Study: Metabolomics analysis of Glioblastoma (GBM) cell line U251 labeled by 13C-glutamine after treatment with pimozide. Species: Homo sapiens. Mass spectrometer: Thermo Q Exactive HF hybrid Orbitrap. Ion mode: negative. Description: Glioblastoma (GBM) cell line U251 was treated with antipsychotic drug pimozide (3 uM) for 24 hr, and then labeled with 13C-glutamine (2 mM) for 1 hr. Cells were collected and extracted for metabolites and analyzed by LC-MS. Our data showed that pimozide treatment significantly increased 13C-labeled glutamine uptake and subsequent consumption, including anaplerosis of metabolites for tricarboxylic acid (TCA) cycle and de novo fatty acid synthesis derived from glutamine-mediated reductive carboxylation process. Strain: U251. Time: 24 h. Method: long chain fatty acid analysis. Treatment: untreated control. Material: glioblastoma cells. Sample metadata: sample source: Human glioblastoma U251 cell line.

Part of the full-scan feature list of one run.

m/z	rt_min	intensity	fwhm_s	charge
401.024	13.92	8.4e4	12	-
561.322	13.92	7.4e4	4	-
359.281	13.92	5.0e4	3	-
395.245	13.92	2.8e5	3	1
622.411	13.92	2.1e5	3	1
389.004	13.92	1.2e5	37	1
636.426	13.92	1.1e5	3	1
746.464	13.92	7.5e4	12	1
303.233	13.93	6.7e4	7	-
269.213	13.94	3.1e5	3	1
233.192	13.94	6.2e4	3	-
600.332	13.94	5.1e4	8	1
409.279	13.94	1.3e5	3	1
403.022	13.94	6.9e4	48	-
301.266	13.94	1.4e5	3	1
300.263	13.96	2.6e5	3	-
715.371	13.96	7.5e4	7	-
720.488	13.96	6.2e4	3	1
698.364	13.97	2.0e5	8	1
714.389	13.97	5.1e4	3	-
583.419	13.97	1.1e5	3	1
596.431	13.98	1.7e5	3	1
370.146	13.98	6.0e4	4	-
582.415	13.98	3.0e5	3	-
417.179	13.98	5.0e4	4	-
287.223	13.99	1.8e5	3	1
309.205	13.99	1.7e5	3	1
463.307	13.99	1.2e5	3	1
449.292	13.99	1.5e5	3	1
571.350	13.99	5.5e4	3	-
323.221	14.00	1.3e5	4	1
291.233	14.00	1.2e5	3	1
368.318	14.00	1.1e5	3	1
597.511	14.01	8.6e4	3	1
728.454	14.01	6.6e4	3	-
265.218	14.02	6.4e4	3	-
365.234	14.02	5.5e4	3	-
398.292	14.03	2.8e5	3	1
393.260	14.03	9.3e4	3	-
405.305	14.03	5.0e4	3	-
439.307	14.04	2.7e5	3	1
429.286	14.04	5.5e4	3	-
481.297	14.04	4.9e4	6	-
299.223	14.04	1.9e5	3	1
722.464	14.05	3.3e5	11	1
353.307	14.06	1.9e5	4	1
737.483	14.06	7.4e4	11	-
394.906	14.06	5.1e4	28	-
736.480	14.07	1.6e5	11	-
560.335	14.07	1.4e5	3	1
435.350	14.07	1.3e5	3	-
574.351	14.07	9.6e4	3	1
534.357	14.07	8.1e4	3	1
592.272	14.07	6.5e4	3	-
447.064	14.07	6.2e4	3	1
411.349	14.07	6.0e4	3	-
395.221	14.08	3.2e5	3	1
409.236	14.08	2.1e5	3	1
477.225	14.08	6.6e4	3	-
743.586	14.08	6.9e4	3	1
655.476	14.08	5.5e4	2	1
283.244	14.09	9.9e4	3	1
497.288	14.09	6.2e4	11	-
341.270	14.10	1.2e5	3	1
648.388	14.10	4.9e4	3	-
662.404	14.11	7.2e4	3	1
418.969	14.11	1.3e5	18	1
424.959	14.12	8.5e4	20	-
451.320	14.13	2.4e5	4	1
478.339	14.13	6.2e4	4	-
477.371	14.13	1.5e5	4	1
457.318	14.13	1.5e5	3	1
669.569	14.13	6.2e4	2	1
335.221	14.13	5.1e4	3	-
420.966	14.13	2.5e5	21	-
323.260	14.13	9.3e4	4	-
321.206	14.13	8.1e4	3	-
422.963	14.14	2.0e5	18	-
558.322	14.14	7.4e4	5	1
442.908	14.14	5.6e4	23	-
571.349	14.15	8.3e4	3	-
585.365	14.15	8.3e4	3	1
440.910	14.15	6.3e4	23	-
702.475	14.15	6.0e4	3	-
471.333	14.15	1.0e5	3	1
387.332	14.16	7.9e4	3	-
369.313	14.16	5.0e4	3	-
386.328	14.17	3.1e5	3	-
508.305	14.17	1.8e5	5	-
676.385	14.17	9.1e4	9	1
651.354	14.17	6.1e4	4	-
362.284	14.17	5.3e4	3	-
374.961	14.18	6.6e4	14	-
509.308	14.18	5.0e4	4	-
415.264	14.18	1.1e5	1	-
719.582	14.18	5.7e4	3	1
422.292	14.18	1.7e5	3	-
301.218	14.18	5.4e4	2	-
373.276	14.19	9.1e4	3	-
443.302	14.19	1.6e5	3	1
